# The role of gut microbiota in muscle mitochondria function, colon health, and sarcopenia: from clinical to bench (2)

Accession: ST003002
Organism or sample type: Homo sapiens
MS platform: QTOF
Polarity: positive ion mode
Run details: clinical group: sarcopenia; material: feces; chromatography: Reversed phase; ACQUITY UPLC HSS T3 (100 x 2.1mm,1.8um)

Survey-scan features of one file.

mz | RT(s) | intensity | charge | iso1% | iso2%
533.379 | 584 | 8.1e2 | 1 | 42 | -
549.375 | 584 | 7.9e2 | 1 | 39 | -
697.535 | 584 | 7.3e2 | - | - | -
897.489 | 584 | 5.8e2 | - | - | -
456.275 | 584 | 5.6e2 | - | - | -
551.391 | 584 | 5.4e2 | - | - | -
457.329 | 584 | 4.2e2 | - | - | -
588.386 | 584 | 3.9e2 | - | - | -
590.401 | 584 | 3.8e2 | - | - | -
341.283 | 584 | 3.5e2 | - | - | -
645.432 | 584 | 3.4e2 | - | - | -
532.337 | 584 | 3.4e2 | - | - | -
513.354 | 584 | 3.1e2 | - | - | -
475.302 | 584 | 2.6e2 | - | - | -
559.396 | 585 | 8.2e2 | 1 | 35 | -
573.375 | 585 | 4.9e2 | - | - | -
507.364 | 585 | 4.7e2 | - | - | -
631.451 | 585 | 4.1e2 | - | - | -
540.400 | 585 | 3.9e2 | - | - | -
585.411 | 585 | 3.4e2 | - | - | -
324.290 | 585 | 3.3e2 | - | - | -
557.381 | 585 | 1.3e3 | 1 | 31 | -
577.406 | 585 | 7.0e2 | - | - | -
545.343 | 585 | 4.1e2 | - | - | -
521.342 | 586 | 7.9e2 | - | - | -
575.391 | 586 | 7.7e2 | - | - | -
487.339 | 586 | 6.7e2 | - | - | -
555.365 | 586 | 4.8e2 | - | - | -
527.333 | 586 | 4.6e2 | - | - | -
465.356 | 586 | 4.0e2 | - | - | -
523.361 | 586 | 3.4e2 | - | - | -
500.391 | 586 | 3.0e2 | - | - | -
481.351 | 586 | 6.3e2 | - | - | -
603.422 | 586 | 4.6e2 | - | - | -
158.964 | 586 | 3.8e2 | - | - | -
277.215 | 586 | 3.1e2 | - | - | -
587.284 | 587 | 4.4e2 | - | - | -
163.133 | 587 | 3.6e2 | - | - | -
295.227 | 587 | 3.1e2 | - | - | -
401.344 | 587 | 2.8e2 | - | - | -
185.115 | 588 | 1.6e3 | - | - | -
517.386 | 588 | 3.0e2 | - | - | -
345.237 | 589 | 1.2e3 | - | - | -
463.341 | 589 | 4.9e2 | - | - | -
223.169 | 589 | 4.5e2 | - | - | -
461.324 | 589 | 4.3e2 | - | - | -
405.262 | 589 | 3.0e2 | - | - | -
398.326 | 589 | 3.9e2 | - | - | -
427.245 | 590 | 5.6e2 | - | - | -
639.485 | 590 | 5.0e2 | - | - | -
499.338 | 590 | 3.7e2 | - | - | -
429.319 | 590 | 1.6e3 | - | - | -
420.308 | 590 | 8.8e2 | - | - | -
517.350 | 590 | 3.7e2 | - | - | -
502.321 | 590 | 2.8e2 | - | - | -
431.276 | 590 | 2.5e2 | - | - | -
615.421 | 591 | 1.4e3 | 1 | 41 | -
1070.547 | 591 | 1.4e3 | 1 | 45 | -
645.502 | 591 | 1.2e3 | 1 | 39 | -
265.252 | 591 | 1.2e3 | - | - | -
352.246 | 591 | 1.1e3 | - | - | -
477.319 | 591 | 9.3e2 | - | - | -
504.337 | 591 | 7.9e2 | - | - | -
394.272 | 591 | 7.3e2 | - | - | -
445.162 | 591 | 6.4e2 | - | - | -
483.307 | 591 | 4.7e2 | - | - | -
372.289 | 591 | 4.1e2 | - | - | -
80.948 | 591 | 3.9e2 | - | - | -
530.353 | 591 | 3.8e2 | - | - | -
433.295 | 591 | 7.1e2 | - | - | -
501.354 | 591 | 4.2e2 | - | - | -
623.509 | 591 | 2.7e2 | - | - | -
522.348 | 591 | 2.3e2 | - | - | -
558.383 | 592 | 2.9e2 | - | - | -
389.266 | 592 | 5.2e2 | - | - | -
415.329 | 593 | 7.4e2 | - | - | -
493.388 | 593 | 4.0e2 | - | - | -
491.372 | 593 | 3.4e2 | - | - | -
393.348 | 593 | 7.8e2 | - | - | -
279.232 | 593 | 3.4e2 | - | - | -
588.293 | 594 | 1.3e3 | - | - | -
414.357 | 594 | 1.1e3 | - | - | -
430.331 | 594 | 8.6e2 | - | - | -
417.299 | 594 | 3.4e2 | - | - | -
640.396 | 595 | 9.8e2 | 1 | 46 | -
457.291 | 595 | 9.2e2 | - | - | -
589.298 | 595 | 6.1e2 | - | - | -
263.237 | 596 | 3.2e2 | - | - | -
606.284 | 596 | 7.0e2 | - | - | -
333.088 | 597 | 1.5e3 | 1 | 22 | -
277.122 | 597 | 5.7e2 | - | - | -
340.191 | 597 | 4.5e2 | - | - | -
521.251 | 597 | 4.0e2 | - | - | -
158.964 | 597 | 3.9e2 | - | - | -
552.272 | 598 | 7.3e2 | - | - | -
454.389 | 598 | 2.8e2 | - | - | -
499.375 | 599 | 8.6e2 | - | - | -
546.352 | 599 | 7.9e2 | - | - | -
104.993 | 599 | 4.6e2 | - | - | -
427.245 | 599 | 3.5e2 | - | - | -
477.393 | 599 | 1.5e3 | 1 | 30 | -
645.496 | 599 | 4.0e2 | - | - | -
570.455 | 599 | 2.8e2 | - | - | -
98.975 | 600 | 4.8e2 | - | - | -
688.519 | 600 | 5.5e2 | - | - | -
319.224 | 600 | 3.6e2 | - | - | -
644.492 | 601 | 9.1e2 | - | - | -
163.133 | 601 | 4.9e2 | - | - | -
297.242 | 601 | 3.7e2 | - | - | -
80.948 | 601 | 2.7e2 | - | - | -
87.044 | 601 | 1.4e3 | - | - | -
305.245 | 601 | 4.7e2 | - | - | -
279.232 | 601 | 3.4e2 | - | - | -
491.372 | 601 | 3.3e2 | - | - | -
427.359 | 601 | 3.1e2 | - | - | -
295.227 | 601 | 2.9e2 | - | - | -
229.140 | 602 | 3.0e2 | - | - | -
506.354 | 603 | 2.4e2 | - | - | -
600.467 | 604 | 1.4e3 | 1 | 34 | -
441.261 | 604 | 4.0e2 | - | - | -
605.424 | 604 | 4.9e2 | - | - | -
790.550 | 604 | 4.6e2 | - | - | -
323.295 | 605 | 6.9e2 | - | - | -
455.335 | 605 | 6.7e2 | - | - | -
363.287 | 605 | 6.5e2 | - | - | -
776.570 | 605 | 4.2e2 | - | - | -
619.486 | 605 | 3.6e2 | - | - | -
614.481 | 605 | 2.6e2 | - | - | -
746.524 | 605 | 1.3e3 | 1 | 38 | -
641.472 | 605 | 1.2e3 | 1 | 44 | -
316.284 | 605 | 7.0e2 | - | - | -
561.397 | 605 | 5.8e2 | - | - | -
751.480 | 605 | 4.2e2 | - | - | -
253.253 | 605 | 3.4e2 | - | - | -
466.233 | 605 | 3.1e2 | - | - | -
429.343 | 606 | 1.1e3 | - | - | -
407.363 | 606 | 9.5e2 | - | - | -
486.326 | 606 | 4.3e2 | - | - | -
707.454 | 607 | 8.0e2 | 1 | 43 | -
355.281 | 607 | 7.2e2 | - | - | -
732.545 | 607 | 3.6e2 | - | - | -
473.345 | 607 | 1.0e3 | - | - | -
517.371 | 607 | 7.4e2 | - | - | -
130.159 | 607 | 4.8e2 | - | - | -
663.428 | 608 | 1.6e3 | 1 | 31 | -
468.307 | 608 | 1.2e3 | - | - | -
446.328 | 608 | 1.1e3 | - | - | -
434.324 | 608 | 4.6e2 | - | - | -
104.993 | 608 | 2.9e2 | - | - | -
412.341 | 608 | 6.0e2 | - | - | -
688.519 | 608 | 3.6e2 | - | - | -
611.285 | 609 | 1.4e3 | 1 | 29 | -
461.322 | 609 | 2.6e2 | - | - | -
445.331 | 609 | 1.1e3 | - | - | -
89.060 | 609 | 3.2e2 | - | - | -
283.173 | 610 | 3.8e2 | - | - | -
507.364 | 610 | 2.7e2 | - | - | -
429.319 | 610 | 1.5e3 | 1 | 21 | -
575.378 | 610 | 1.2e3 | 1 | 38 | -
506.353 | 611 | 3.9e2 | - | - | -
295.227 | 611 | 2.9e2 | - | - | -
423.362 | 611 | 9.9e2 | - | - | -
151.096 | 611 | 3.5e2 | - | - | -
577.405 | 611 | 2.5e2 | - | - | -
385.292 | 612 | 6.9e2 | - | - | -
407.363 | 612 | 5.9e2 | - | - | -
526.396 | 612 | 4.6e2 | - | - | -
408.372 | 612 | 3.9e2 | - | - | -
380.337 | 612 | 8.9e2 | - | - | -
461.361 | 612 | 8.6e2 | - | - | -
338.305 | 613 | 6.1e2 | - | - | -
341.266 | 613 | 3.3e2 | - | - | -
336.313 | 613 | 3.2e2 | - | - | -
363.310 | 613 | 2.6e2 | - | - | -
618.428 | 613 | 7.6e2 | 1 | 52 | -
443.351 | 613 | 7.4e2 | - | - | -
529.889 | 613 | 6.4e2 | - | - | -
195.123 | 614 | 3.1e2 | - | - | -
592.318 | 615 | 3.6e2 | - | - | -
574.318 | 615 | 8.0e2 | - | - | -
228.129 | 615 | 4.0e2 | - | - | -
205.143 | 618 | 6.3e2 | - | - | -
305.245 | 618 | 4.3e2 | - | - | -
163.133 | 618 | 4.2e2 | - | - | -
360.293 | 619 | 5.6e2 | - | - | -
207.159 | 619 | 4.0e2 | - | - | -
89.060 | 620 | 3.6e2 | - | - | -
295.242 | 621 | 1.0e3 | - | - | -
336.325 | 621 | 7.6e2 | - | - | -
457.273 | 621 | 4.7e2 | - | - | -
419.315 | 621 | 1.1e3 | - | - | -
387.289 | 621 | 7.0e2 | - | - | -
507.365 | 622 | 7.4e2 | - | - | -
376.318 | 622 | 2.8e2 | - | - | -
251.201 | 623 | 2.8e2 | - | - | -
404.291 | 623 | 8.4e2 | - | - | -
355.284 | 623 | 6.1e2 | - | - | -
322.272 | 623 | 4.4e2 | - | - | -
426.273 | 623 | 4.3e2 | - | - | -
506.352 | 623 | 4.1e2 | - | - | -
